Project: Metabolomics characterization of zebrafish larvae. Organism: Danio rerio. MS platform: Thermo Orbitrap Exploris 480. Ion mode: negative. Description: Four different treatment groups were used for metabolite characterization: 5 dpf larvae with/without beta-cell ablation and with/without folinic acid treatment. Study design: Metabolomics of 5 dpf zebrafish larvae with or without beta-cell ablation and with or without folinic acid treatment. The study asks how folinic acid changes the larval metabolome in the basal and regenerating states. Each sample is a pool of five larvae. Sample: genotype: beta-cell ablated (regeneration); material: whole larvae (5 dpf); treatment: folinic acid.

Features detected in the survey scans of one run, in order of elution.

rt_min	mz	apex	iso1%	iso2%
3.51	125.900	6.0e4	-	-
3.52	216.024	7.2e4	-	-
3.53	215.129	2.1e5	-	-
3.54	261.138	5.7e5	-	-
3.54	92.928	4.7e5	-	-
3.54	789.548	1.7e5	-	-
3.54	268.023	1.1e5	-	-
3.54	202.091	6.0e4	-	-
3.56	129.019	2.9e5	-	-
3.56	97.030	2.5e5	-	-
3.56	263.134	1.9e5	20	-
3.56	214.028	1.5e5	-	-
3.56	174.982	8.8e4	-	-
3.56	250.996	5.9e4	-	-
3.56	275.036	5.9e4	-	-
3.56	220.048	5.5e4	-	-
3.57	315.076	8.5e4	-	-
3.57	295.052	7.8e4	-	-
3.58	88.004	3.4e5	-	-
3.58	132.954	1.2e5	-	-
3.58	606.310	6.9e4	-	-
3.58	149.046	6.3e4	-	-
3.59	92.928	5.8e5	-	-
3.59	269.007	2.7e5	-	-
3.59	117.019	1.6e5	-	-
3.59	222.983	1.3e5	-	-
3.59	96.922	8.4e4	-	-
3.60	94.925	4.3e5	-	-
3.60	221.030	1.8e5	-	-
3.60	71.014	1.1e5	-	-
3.60	514.307	7.0e4	-	-
3.61	167.837	1.1e5	-	-
3.62	378.077	2.1e5	-	-
3.62	180.067	1.5e5	-	-
3.62	377.084	1.3e5	-	-
3.62	169.834	1.1e5	-	-
3.62	824.577	1.1e5	-	-
3.63	218.970	1.6e5	-	-
3.63	234.063	1.2e5	-	-
3.63	144.923	8.9e4	-	-
3.63	95.014	7.8e4	-	-
3.67	117.027	3.2e5	-	-
3.68	372.304	1.9e5	-	-
3.68	450.299	8.8e4	-	-
3.68	582.334	8.6e4	-	-
3.68	374.301	7.6e4	-	-
3.68	526.293	7.3e4	-	-
3.68	591.378	7.2e4	55	-
3.68	220.971	6.8e4	-	-
3.68	782.477	6.7e4	50	-
3.68	379.081	5.9e4	-	-
3.69	584.349	6.4e5	31	31
3.69	524.278	5.9e5	30	-
3.69	211.061	5.3e5	-	-
3.69	79.030	4.4e5	-	-
3.69	563.347	3.9e5	28	-
3.69	220.986	3.5e5	-	-
3.69	576.286	2.6e5	30	33
3.69	822.578	2.6e5	41	-
3.69	293.055	2.2e5	-	-
3.69	201.004	2.2e5	-	-
3.69	860.500	1.8e5	59	50
3.69	194.906	1.6e5	-	-
3.69	185.004	1.6e5	-	-
3.69	464.315	1.6e5	-	-
3.69	580.362	1.5e5	35	-
3.69	221.081	1.2e5	-	-
3.69	219.072	1.2e5	-	-
3.69	342.109	1.2e5	-	-
3.69	236.981	1.1e5	-	-
3.69	180.860	1.0e5	-	-
3.69	314.066	9.4e4	-	-
3.69	178.087	8.7e4	-	-
3.69	163.040	7.4e4	-	-
3.69	542.302	6.7e4	-	-
3.69	157.014	6.1e4	-	-
3.69	202.091	5.8e4	-	-
3.69	570.333	5.5e4	-	-
3.70	211.028	7.5e4	-	-
3.74	332.059	8.6e4	-	-
3.74	568.362	6.4e4	-	-
3.75	183.007	3.8e5	-	-
3.75	80.975	2.7e5	-	-
3.75	175.001	1.1e5	-	-
3.75	161.022	6.1e4	-	-
3.76	544.318	4.3e5	28	39
3.76	202.066	5.9e4	-	-
3.77	182.054	2.9e5	-	-
3.77	565.362	2.4e5	31	-
3.77	82.972	1.5e5	-	-
3.77	572.349	9.2e4	-	-
3.77	582.377	8.5e4	30	-
3.77	551.347	6.4e4	-	-
3.78	540.331	1.6e5	-	-
3.78	612.380	1.2e5	39	40
3.78	328.045	9.8e4	-	-
3.79	554.345	2.3e5	34	-
3.79	257.064	1.1e5	-	-
3.80	358.017	2.3e5	14	-
3.80	528.286	1.9e5	35	-
